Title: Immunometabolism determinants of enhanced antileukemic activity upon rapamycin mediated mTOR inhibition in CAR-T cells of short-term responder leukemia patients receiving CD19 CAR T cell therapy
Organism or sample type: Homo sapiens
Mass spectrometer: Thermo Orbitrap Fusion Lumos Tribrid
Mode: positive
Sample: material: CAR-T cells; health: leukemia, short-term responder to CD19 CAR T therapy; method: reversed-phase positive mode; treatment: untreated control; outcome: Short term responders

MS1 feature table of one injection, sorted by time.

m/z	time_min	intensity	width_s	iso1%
109.0648	15.68	8.1e5	94	-
357.1521	15.68	7.9e5	10	-
630.1923	15.68	7.5e5	5	-
474.2698	15.68	7.2e5	40	-
519.4021	15.68	7.0e5	4	-
315.1803	15.68	7.0e5	27	-
243.1228	15.68	6.7e5	12	-
457.2043	15.68	6.7e5	6	-
525.3046	15.68	6.6e5	3	-
393.2660	15.68	6.5e5	17	-
460.2546	15.68	6.4e5	7	-
374.2900	15.68	6.4e5	5	-
427.1943	15.68	5.7e5	5	-
452.2854	15.68	5.7e5	7	-
200.2374	15.68	5.6e5	4	-
536.3428	15.68	5.4e5	8	-
123.9643	15.68	1.8e6	16	-
374.2537	15.68	1.6e6	62	-
211.1329	15.68	1.6e6	137	-
448.2906	15.68	1.5e6	68	-
227.1280	15.68	1.5e6	94	-
197.1172	15.68	1.2e6	106	-
434.2386	15.68	1.0e6	60	-
364.1967	15.68	8.9e5	98	-
362.2538	15.68	8.4e5	48	-
413.3240	15.68	8.3e5	5	-
467.2629	15.68	8.1e5	23	-
239.1490	15.68	8.1e5	15	-
453.2099	15.68	8.0e5	14	-
484.4359	15.68	7.8e5	15	-
477.2302	15.68	7.4e5	4	-
423.1991	15.68	7.2e5	23	-
556.4579	15.68	7.0e5	17	-
427.2696	15.68	6.9e5	14	-
313.2737	15.68	6.4e5	4	-
379.1732	15.68	6.2e5	4	-
295.1155	15.68	6.1e5	11	-
443.2633	15.68	6.1e5	17	-
528.4616	15.68	6.0e5	7	-
307.1525	15.68	6.0e5	17	-
499.2894	15.68	5.8e5	13	-
403.2318	15.68	5.4e5	6	-
460.2907	15.69	1.5e6	43	-
355.2113	15.69	8.2e5	51	-
319.1944	15.69	7.7e5	24	-
376.2691	15.69	7.0e5	6	-
541.2990	15.69	6.9e5	12	-
445.2415	15.69	6.8e5	9	-
463.3774	15.69	6.7e5	5	-
532.3119	15.69	6.6e5	14	-
1146.3239	15.69	5.7e5	26	-
535.3974	15.69	4.9e5	6	-
571.3091	15.69	4.5e5	2	-
514.4107	15.69	4.3e5	10	-
436.3996	15.70	1.5e6	6	-
464.2854	15.70	1.4e6	53	-
457.3500	15.70	1.4e6	4	-
269.1748	15.70	1.2e6	97	-
426.2701	15.70	1.1e6	35	-
239.1643	15.70	1.1e6	93	-
480.4258	15.70	9.7e5	5	-
391.3421	15.70	8.0e5	6	-
337.2032	15.70	7.2e5	31	-
508.3116	15.70	6.5e5	39	-
369.2978	15.70	6.5e5	4	-
497.2358	15.70	6.1e5	5	-
451.3786	15.70	5.9e5	7	-
364.3421	15.71	1.8e6	5	37
456.4048	15.71	1.3e6	11	-
554.4781	15.71	1.1e6	6	-
338.2175	15.71	9.2e5	76	-
461.3610	15.71	7.5e5	14	-
299.1855	15.71	6.8e5	76	-
748.5266	15.71	5.6e5	8	-
470.3838	15.71	5.0e5	6	-
102.1277	15.72	1.4e6	80	-
271.1538	15.72	1.3e6	110	-
432.2958	15.72	1.0e6	66	-
343.2114	15.72	7.4e5	16	-
405.2670	15.72	5.8e5	10	-
101.5087	15.72	5.1e5	7	-
213.1485	15.74	7.7e5	85	-
337.2739	15.74	6.5e5	32	-
392.3733	15.74	5.7e5	3	-
365.1571	15.74	5.6e5	8	-
411.2756	15.74	5.4e5	4	-
165.1274	15.74	5.4e5	5	-
429.0885	15.75	1.4e6	5	-
465.3937	15.75	7.7e5	13	-
430.2437	15.75	6.7e5	15	-
411.2377	15.75	5.9e5	4	-
390.2851	15.75	5.6e5	9	-
308.0259	15.76	1.7e6	3	-
503.1078	15.76	1.4e6	4	-
358.2224	15.76	1.3e6	88	-
322.0779	15.76	1.2e6	4	-
388.2695	15.76	1.2e6	68	-
224.0634	15.76	1.1e6	3	-
430.2800	15.76	9.9e5	62	-
373.0807	15.76	9.8e5	3	-
336.2382	15.76	8.7e5	67	-
456.2803	15.76	6.2e5	18	-
496.3118	15.76	6.1e5	19	-
470.2596	15.76	5.1e5	11	-
281.0509	15.77	1.5e6	5	-
462.2700	15.77	1.0e6	91	-
504.1081	15.77	9.5e5	2	-
249.0585	15.77	7.7e5	2	-
482.4213	15.77	7.6e5	8	-
483.2957	15.77	5.9e5	19	-
434.2750	15.78	1.6e6	52	-
432.2593	15.78	1.4e6	99	-
852.2329	15.78	1.2e6	8	84
446.2751	15.78	1.2e6	71	-
416.2645	15.78	1.1e6	56	-
207.1379	15.78	8.5e5	52	-
203.2199	15.78	6.9e5	9	-
556.4575	15.78	6.8e5	14	-
416.3011	15.78	6.6e5	10	-
149.1325	15.78	6.6e5	27	-
502.3019	15.78	5.8e5	9	-
407.3522	15.78	5.7e5	19	-
161.0960	15.78	5.7e5	13	-
495.2977	15.78	4.6e5	2	-
367.2490	15.78	6.0e5	4	-
532.3116	15.78	4.7e5	3	-
406.2801	15.79	9.2e5	74	-
488.2855	15.79	7.2e5	5	-
241.1436	15.80	1.3e6	71	-
442.3893	15.80	7.2e5	8	-
235.1695	15.80	6.9e5	22	-
158.1539	15.80	6.4e5	17	-
550.3225	15.80	5.9e5	33	-
522.2913	15.80	5.6e5	8	-
143.9589	15.80	5.2e5	11	-
154.0863	15.80	5.2e5	9	-
318.2276	15.81	1.1e6	42	-
337.2038	15.81	6.5e5	7	-
393.2297	15.81	5.7e5	4	-
342.2271	15.81	5.7e5	4	-
430.3167	15.81	5.2e5	10	-
316.2120	15.82	1.2e6	64	-
256.1544	15.82	9.0e5	58	-
1220.3420	15.82	5.3e5	8	-
200.2373	15.82	4.8e5	3	-
195.1016	15.83	1.1e6	65	-
386.2537	15.83	7.9e5	39	-
225.1487	15.83	6.3e5	10	-
113.0167	15.83	6.2e5	7	-
726.4851	15.83	6.2e5	6	-
710.5201	15.83	5.9e5	5	-
343.2113	15.83	5.4e5	5	-
167.1066	15.84	1.7e6	117	-
648.4261	15.84	1.2e6	12	-
253.1799	15.84	1.2e6	63	-
301.1647	15.84	7.5e5	11	-
169.1223	15.84	6.2e5	8	-
423.2379	15.84	6.0e5	4	-
433.3662	15.84	4.8e5	5	-
351.3258	15.85	8.6e5	13	-
151.1481	15.85	7.2e5	17	-
171.1492	15.85	5.9e5	14	-
423.2761	15.85	5.7e5	7	-
330.2276	15.86	1.4e6	54	-
408.2230	15.86	1.3e6	82	-
255.1591	15.86	1.3e6	126	-
393.3728	15.86	1.2e6	9	-
444.4050	15.86	1.2e6	12	-
700.5713	15.86	7.4e5	9	-
347.2256	15.86	7.2e5	9	-
137.1325	15.86	6.3e5	9	-
363.2200	15.86	6.0e5	7	-
480.3165	15.86	5.9e5	9	-
197.1536	15.86	5.7e5	12	-
248.1700	15.86	5.4e5	3	-
357.1522	15.86	5.4e5	6	-
265.2161	15.86	5.2e5	6	-
279.1953	15.86	5.0e5	8	-
450.2698	15.87	1.4e6	100	-
344.2432	15.87	9.1e5	54	-
522.3272	15.87	8.1e5	63	-
464.2487	15.87	6.2e5	6	-
420.2232	15.87	5.8e5	16	-
146.9839	15.87	4.7e5	6	-
222.1491	15.88	1.3e6	91	-
346.1859	15.88	1.1e6	89	-
506.3323	15.88	7.1e5	69	-
123.0935	15.88	5.9e5	18	-
165.1274	15.88	5.8e5	4	-
327.2166	15.89	7.3e5	59	-
402.2851	15.89	6.6e5	30	-
682.5620	15.89	6.0e5	6	-
340.3573	15.89	5.7e5	3	-
444.2592	15.89	5.7e5	5	-
400.2330	15.89	5.5e5	6	-
526.4833	15.89	5.4e5	5	-
463.4147	15.89	5.3e5	9	-
478.2648	15.89	5.1e5	9	-
307.1525	15.90	6.4e5	5	-
374.2900	15.90	5.8e5	14	-
